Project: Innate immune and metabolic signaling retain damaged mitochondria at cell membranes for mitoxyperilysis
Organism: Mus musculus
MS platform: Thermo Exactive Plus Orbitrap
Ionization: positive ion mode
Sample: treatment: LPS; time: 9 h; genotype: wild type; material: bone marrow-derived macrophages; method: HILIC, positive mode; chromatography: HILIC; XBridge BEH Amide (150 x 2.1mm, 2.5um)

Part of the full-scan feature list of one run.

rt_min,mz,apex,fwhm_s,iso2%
4.44,97.1011,3.1e5,65,-
4.44,251.1635,3.0e5,38,-
4.44,89.1072,2.9e5,90,-
4.44,198.1599,2.3e5,25,-
4.48,213.1481,2.4e5,25,-
4.51,235.1534,2.0e6,11,-
4.51,133.0646,1.2e6,16,-
4.51,556.4403,5.0e5,9,-
4.55,280.2110,2.9e6,9,-
4.55,504.5752,8.2e5,13,-
4.55,672.4301,7.2e5,7,-
4.55,504.8260,5.3e5,16,-
4.55,130.1225,3.0e5,13,-
4.55,334.2212,2.6e5,16,-
4.59,578.3723,1.4e6,18,-
4.59,433.7801,1.4e6,9,-
4.59,434.0310,1.2e6,9,-
4.59,301.2112,1.1e6,9,-
4.59,347.4259,7.0e5,13,-
4.59,336.2370,6.1e5,16,-
4.59,347.6266,6.1e5,7,-
4.59,866.5515,5.3e5,16,-
4.59,82.0650,3.6e5,54,-
4.62,362.9856,2.5e6,9,-
4.62,363.2364,1.9e6,7,-
4.62,724.9635,1.9e6,11,-
4.62,583.3752,1.6e6,9,-
4.62,474.2684,1.5e6,16,-
4.62,531.6598,6.9e5,13,-
4.62,103.0865,2.7e5,34,-
4.62,267.2423,2.3e5,47,-
4.66,389.2527,2.3e6,9,-
4.66,330.2265,1.7e6,9,-
4.66,198.1962,2.3e5,56,-
4.70,530.3105,2.7e6,9,-
4.70,135.0802,2.6e6,11,-
4.70,527.3110,2.4e6,11,-
4.70,175.1327,1.7e6,11,-
4.70,473.2637,1.6e6,13,-
4.70,326.2527,1.4e6,9,-
